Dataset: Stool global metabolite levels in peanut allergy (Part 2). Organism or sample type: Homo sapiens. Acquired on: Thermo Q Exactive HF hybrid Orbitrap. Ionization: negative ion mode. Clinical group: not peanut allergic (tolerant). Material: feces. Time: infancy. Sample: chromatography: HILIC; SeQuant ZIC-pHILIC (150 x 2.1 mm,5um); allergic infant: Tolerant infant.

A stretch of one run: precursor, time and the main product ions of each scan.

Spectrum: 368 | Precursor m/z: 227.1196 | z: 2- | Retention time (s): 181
m/z | Abund
:-: | :-:
79.9563 | 2
96.9591 | 19
98.9549 | 7
98.9632 | 1
227.1183 | 100
313.1511 | 1
355.2657 | 2
357.2767 | 2

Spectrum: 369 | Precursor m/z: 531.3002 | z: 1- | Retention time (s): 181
m/z | Abund
:-: | :-:
79.9564 | 6
95.9513 | 1
96.9591 | 50
98.9550 | 2
531.3005 | 100

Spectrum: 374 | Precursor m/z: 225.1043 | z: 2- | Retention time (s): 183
m/z | Abund
:-: | :-:
79.9563 | 5
95.9512 | 1
96.9591 | 36
225.1045 | 100

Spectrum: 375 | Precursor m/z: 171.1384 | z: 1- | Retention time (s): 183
m/z | Abund
:-: | :-:
171.1028 | 2
171.1386 | 100

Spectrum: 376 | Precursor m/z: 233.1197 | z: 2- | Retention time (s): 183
m/z | Abund
:-: | :-:
79.9563 | 4
96.9591 | 53
120.0807 | 2
233.1213 | 100

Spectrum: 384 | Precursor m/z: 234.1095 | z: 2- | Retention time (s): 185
m/z | Abund
:-: | :-:
59.0128 | 4
79.9562 | 4
96.9591 | 26
98.9554 | 2
234.1093 | 100
300.3786 | 1
311.1326 | 1
327.1260 | 1
371.2562 | 2
409.2069 | 7

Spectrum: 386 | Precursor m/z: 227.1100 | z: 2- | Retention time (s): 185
m/z | Abund
:-: | :-:
79.9562 | 8
93.0334 | 5
96.9591 | 100
98.9550 | 30
98.9632 | 5
121.0290 | 4
313.1505 | 7
355.2655 | 6
357.2784 | 11

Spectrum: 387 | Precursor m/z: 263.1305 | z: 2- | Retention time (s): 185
m/z | Abund
:-: | :-:
73.0285 | 12
79.9562 | 3
95.9510 | 2
96.9591 | 37
205.0886 | 14
240.1272 | 2
248.1287 | 1
254.1251 | 1
263.1309 | 100
453.2320 | 10

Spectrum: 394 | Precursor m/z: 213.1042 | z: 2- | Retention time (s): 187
m/z | Abund
:-: | :-:
79.9563 | 31
95.9513 | 61
96.9591 | 69
213.1045 | 100
219.0694 | 13
273.1174 | 31
287.1328 | 29
301.1476 | 21
367.1956 | 45
382.2192 | 32

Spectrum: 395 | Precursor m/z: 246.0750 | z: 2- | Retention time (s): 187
m/z | Abund
:-: | :-:
79.9563 | 8
80.9640 | 2
96.9591 | 45
98.9550 | 2
165.9783 | 4
246.0753 | 100
395.1899 | 3

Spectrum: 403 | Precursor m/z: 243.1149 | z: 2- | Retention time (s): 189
m/z | Abund
:-: | :-:
79.9563 | 3
96.9591 | 14
243.1147 | 100
345.1371 | 2

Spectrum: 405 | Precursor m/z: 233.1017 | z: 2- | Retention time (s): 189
m/z | Abund
:-: | :-:
79.9563 | 4
96.9591 | 100
233.1012 | 58
369.2442 | 40
370.2481 | 2

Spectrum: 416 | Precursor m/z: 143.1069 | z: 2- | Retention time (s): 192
m/z | Abund
:-: | :-:
54.1262 | 1
64.4153 | 1
70.4152 | 1
84.0548 | 1
84.0595 | 1
84.3901 | 1
87.8856 | 1
107.8787 | 1
133.4325 | 1
143.1071 | 100

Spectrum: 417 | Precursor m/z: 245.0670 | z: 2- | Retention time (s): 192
m/z | Abund
:-: | :-:
79.9562 | 5
96.9591 | 100
245.0672 | 15

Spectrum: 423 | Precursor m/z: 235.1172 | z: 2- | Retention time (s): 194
m/z | Abund
:-: | :-:
59.0128 | 3
79.9564 | 5
95.9512 | 1
96.9591 | 16
98.9550 | 3
165.0743 | 1
220.1472 | 2
235.1171 | 100
329.1444 | 2
411.2216 | 5

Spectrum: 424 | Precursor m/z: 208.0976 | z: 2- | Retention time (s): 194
m/z | Abund
:-: | :-:
57.0335 | 3
85.0285 | 100
122.0603 | 14
136.0758 | 8
164.0713 | 6
165.0788 | 17
166.0869 | 12
179.0583 | 7
180.1025 | 4
208.0973 | 26

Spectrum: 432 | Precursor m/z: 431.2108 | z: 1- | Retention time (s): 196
m/z | Abund
:-: | :-:
79.9563 | 4
96.9591 | 54
431.2115 | 100

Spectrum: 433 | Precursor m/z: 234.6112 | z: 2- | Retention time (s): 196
m/z | Abund
:-: | :-:
59.0128 | 1
79.9564 | 3
96.9591 | 24
97.9584 | 1
98.9549 | 1
191.0383 | 1
234.6114 | 100
372.2632 | 2
410.2065 | 1
411.2206 | 1

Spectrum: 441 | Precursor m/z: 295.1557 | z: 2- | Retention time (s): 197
m/z | Abund
:-: | :-:
95.0367 | 11
120.0809 | 27
124.0759 | 97
245.1660 | 12
257.1662 | 71
289.1563 | 52
295.1560 | 100
378.2553 | 9
422.2458 | 15
466.2356 | 13

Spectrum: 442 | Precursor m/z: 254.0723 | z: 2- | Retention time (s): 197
m/z | Abund
:-: | :-:
79.9564 | 3
96.9592 | 53
254.0728 | 100
411.1860 | 3

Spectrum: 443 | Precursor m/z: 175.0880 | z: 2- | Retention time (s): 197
m/z | Abund
:-: | :-:
79.9564 | 45
91.9811 | 1
95.9514 | 44
96.9589 | 1
107.8753 | 1
151.0066 | 1
167.0019 | 6
175.0885 | 100
193.0535 | 2
221.0866 | 1

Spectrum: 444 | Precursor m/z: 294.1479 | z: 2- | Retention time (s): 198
m/z | Abund
:-: | :-:
120.0809 | 43
123.0682 | 34
124.0759 | 100
232.6141 | 18
253.1713 | 19
255.1507 | 61
257.1660 | 26
287.1405 | 40
289.1558 | 24
294.1470 | 94

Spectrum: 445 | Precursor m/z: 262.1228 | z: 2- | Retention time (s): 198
m/z | Abund
:-: | :-:
73.0282 | 2
77.3658 | 1
79.9563 | 4
84.5623 | 1
95.9511 | 1
96.9592 | 31
99.0440 | 1
240.1207 | 1
253.1184 | 2
262.1232 | 100

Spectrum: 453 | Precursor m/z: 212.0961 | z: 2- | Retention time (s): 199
m/z | Abund
:-: | :-:
79.9563 | 4
86.0599 | 1
95.9510 | 2
96.9591 | 32
212.0966 | 100
217.0540 | 1

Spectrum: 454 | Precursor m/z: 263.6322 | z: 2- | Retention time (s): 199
m/z | Abund
:-: | :-:
73.0285 | 15
74.0237 | 5
79.9562 | 2
96.9591 | 33
248.6268 | 4
254.6259 | 4
263.6324 | 100
411.2224 | 3
453.2323 | 3
454.2365 | 13

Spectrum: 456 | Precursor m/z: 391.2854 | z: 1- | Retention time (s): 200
m/z | Abund
:-: | :-:
391.2863 | 100

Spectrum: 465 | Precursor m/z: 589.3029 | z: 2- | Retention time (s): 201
m/z | Abund
:-: | :-:
120.0810 | 41
124.0759 | 24
164.0711 | 11
243.1506 | 19
253.1713 | 12
257.1663 | 11
289.1563 | 16
376.2402 | 23
420.2298 | 9
589.3043 | 100

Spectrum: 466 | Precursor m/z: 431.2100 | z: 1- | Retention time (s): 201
m/z | Abund
:-: | :-:
79.9564 | 3
96.9591 | 53
431.2118 | 100

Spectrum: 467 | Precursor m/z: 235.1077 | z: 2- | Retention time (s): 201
m/z | Abund
:-: | :-:
79.9563 | 12
95.9512 | 5
96.9591 | 100
98.9550 | 25
98.9632 | 5
329.1447 | 7
371.2595 | 4
373.2718 | 5

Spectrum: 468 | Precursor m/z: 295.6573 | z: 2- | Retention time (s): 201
m/z | Abund
:-: | :-:
120.0810 | 21
124.0759 | 75
125.0795 | 22
257.1663 | 37
258.1696 | 34
289.1564 | 29
290.1595 | 26
295.6577 | 100
423.2491 | 11
467.2391 | 10

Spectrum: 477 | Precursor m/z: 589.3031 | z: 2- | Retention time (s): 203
m/z | Abund
:-: | :-:
120.0810 | 43
124.0759 | 24
164.0712 | 12
243.1506 | 19
253.1713 | 11
257.1662 | 10
289.1562 | 17
376.2403 | 23
420.2301 | 10
589.3044 | 100

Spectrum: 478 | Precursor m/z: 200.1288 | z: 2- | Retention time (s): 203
m/z | Abund
:-: | :-:
93.0336 | 22
94.0370 | 19
116.0709 | 12
130.0866 | 100
156.1388 | 7
200.1289 | 78

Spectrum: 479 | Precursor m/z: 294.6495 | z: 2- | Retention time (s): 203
m/z | Abund
:-: | :-:
95.0367 | 11
120.0809 | 35
123.0681 | 20
124.0760 | 100
253.1712 | 13
255.1507 | 13
256.1540 | 11
257.1661 | 53
289.1562 | 39
294.6499 | 50

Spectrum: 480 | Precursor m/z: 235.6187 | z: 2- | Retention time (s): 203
m/z | Abund
:-: | :-:
79.9563 | 2
95.9513 | 1
96.9591 | 17
97.9582 | 1
98.9549 | 3
98.9633 | 1
235.6190 | 100
329.1440 | 1
330.1466 | 1
374.2773 | 1

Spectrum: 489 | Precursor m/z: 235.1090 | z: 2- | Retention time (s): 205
m/z | Abund
:-: | :-:
79.9563 | 8
95.9512 | 6
96.9591 | 100
98.9550 | 5
191.0381 | 3
329.1434 | 9
373.2750 | 4

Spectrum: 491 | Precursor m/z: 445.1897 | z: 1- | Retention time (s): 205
m/z | Abund
:-: | :-:
79.9564 | 5
96.9592 | 59
445.1908 | 100

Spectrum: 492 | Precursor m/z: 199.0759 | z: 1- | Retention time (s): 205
m/z | Abund
:-: | :-:
86.0601 | 2
93.0336 | 79
95.0493 | 2
199.0762 | 100

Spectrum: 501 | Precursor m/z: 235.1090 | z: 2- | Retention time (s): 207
m/z | Abund
:-: | :-:
79.9563 | 9
95.9513 | 5
96.9591 | 100
329.1439 | 10
373.2754 | 5

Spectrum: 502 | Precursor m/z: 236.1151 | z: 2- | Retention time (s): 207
m/z | Abund
:-: | :-:
79.9562 | 1
81.9521 | 1
96.9591 | 7
98.9547 | 8
98.9630 | 2
236.1183 | 100
331.1418 | 1

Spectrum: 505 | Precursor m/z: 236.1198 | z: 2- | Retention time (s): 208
m/z | Abund
:-: | :-:
79.9562 | 1
81.9520 | 1
96.9592 | 7
98.9548 | 8
98.9631 | 2
236.1184 | 100
331.1426 | 1
373.2766 | 1

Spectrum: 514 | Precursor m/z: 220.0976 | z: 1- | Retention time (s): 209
m/z | Abund
:-: | :-:
72.0444 | 13
79.9564 | 5
84.0445 | 17
91.0543 | 10
96.9590 | 3
102.0548 | 3
147.0445 | 25
164.0712 | 78
170.0818 | 4
220.0981 | 100

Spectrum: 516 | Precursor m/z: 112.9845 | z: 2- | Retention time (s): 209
m/z | Abund
:-: | :-:
68.9947 | 100
112.9847 | 6

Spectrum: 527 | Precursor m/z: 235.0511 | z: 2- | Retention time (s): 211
m/z | Abund
:-: | :-:
79.9564 | 8
95.9514 | 6
96.9592 | 100

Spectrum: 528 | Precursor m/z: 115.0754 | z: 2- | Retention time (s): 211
m/z | Abund
:-: | :-:
68.9947 | 5
115.0756 | 100

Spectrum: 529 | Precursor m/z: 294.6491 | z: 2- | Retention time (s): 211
m/z | Abund
:-: | :-:
120.0810 | 33
123.0682 | 28
124.0761 | 100
125.0794 | 19
257.1661 | 32
289.1562 | 26
294.6497 | 71
342.1549 | 24
377.2435 | 41
421.2339 | 28

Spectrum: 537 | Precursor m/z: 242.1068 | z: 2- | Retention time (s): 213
m/z | Abund
:-: | :-:
59.0128 | 1
79.9563 | 2
95.9513 | 1
96.9591 | 22
242.1075 | 100
343.1232 | 1
387.2551 | 2
425.2004 | 2

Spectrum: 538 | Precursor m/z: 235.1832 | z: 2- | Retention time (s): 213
m/z | Abund
:-: | :-:
79.9563 | 10
95.9513 | 5
96.9592 | 100

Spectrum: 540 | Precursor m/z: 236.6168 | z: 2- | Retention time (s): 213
m/z | Abund
:-: | :-:
79.9562 | 1
81.9521 | 1
96.9591 | 4
97.9470 | 1
98.9551 | 11
98.9630 | 2
236.6190 | 100
331.1419 | 1
332.1441 | 1
374.2763 | 1

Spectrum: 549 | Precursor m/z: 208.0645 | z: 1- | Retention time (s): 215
m/z | Abund
:-: | :-:
79.9563 | 31
80.9642 | 5
85.0285 | 5
100.0759 | 1
106.9800 | 5
124.0064 | 2
165.0788 | 1
208.0649 | 100

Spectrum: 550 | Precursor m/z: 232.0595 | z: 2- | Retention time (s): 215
m/z | Abund
:-: | :-:
79.9563 | 10
96.9591 | 41
232.0595 | 100

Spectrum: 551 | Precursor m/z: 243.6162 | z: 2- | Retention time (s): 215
m/z | Abund
:-: | :-:
59.0128 | 8
79.9565 | 2
96.9591 | 25
98.9548 | 1
138.0915 | 1
164.0713 | 1
243.6168 | 100
390.2733 | 1
427.2166 | 1
428.2199 | 12

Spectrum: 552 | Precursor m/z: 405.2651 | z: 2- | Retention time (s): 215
m/z | Abund
:-: | :-:
67.0180 | 1
69.0334 | 1
81.0336 | 1
83.0493 | 1
123.0806 | 2
287.2018 | 1
361.2751 | 1
405.2654 | 100

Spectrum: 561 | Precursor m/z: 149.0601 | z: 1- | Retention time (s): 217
m/z | Abund
:-: | :-:
58.9495 | 1
105.0699 | 1
149.0602 | 100

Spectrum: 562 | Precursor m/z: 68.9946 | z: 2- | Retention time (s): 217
m/z | Abund
:-: | :-:
68.9947 | 100

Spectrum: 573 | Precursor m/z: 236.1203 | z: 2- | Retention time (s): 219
m/z | Abund
:-: | :-:
79.9562 | 1
81.9519 | 1
95.9511 | 1
96.9591 | 8
97.9469 | 1
98.9547 | 8
98.9630 | 2
236.1183 | 100
331.1432 | 1

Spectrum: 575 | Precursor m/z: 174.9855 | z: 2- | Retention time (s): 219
m/z | Abund
:-: | :-:
59.0126 | 5
68.9947 | 63
112.9847 | 100
131.0700 | 2

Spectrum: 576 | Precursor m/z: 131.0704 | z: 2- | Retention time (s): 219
m/z | Abund
:-: | :-:
69.0336 | 6
85.0649 | 89
113.0600 | 2
129.0552 | 2
131.0706 | 100

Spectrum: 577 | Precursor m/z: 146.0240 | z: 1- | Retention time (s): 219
m/z | Abund
:-: | :-:
146.0241 | 100

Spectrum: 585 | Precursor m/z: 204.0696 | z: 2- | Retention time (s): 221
m/z | Abund
:-: | :-:
77.7272 | 3
77.7489 | 2
84.9545 | 3
98.0603 | 10
112.0759 | 15
148.0432 | 74
155.7562 | 2
156.0660 | 87
160.0800 | 2
204.0700 | 100

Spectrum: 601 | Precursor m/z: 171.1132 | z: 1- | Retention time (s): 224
m/z | Abund
:-: | :-:
58.0288 | 100
112.0759 | 11
129.1025 | 36
171.1136 | 40
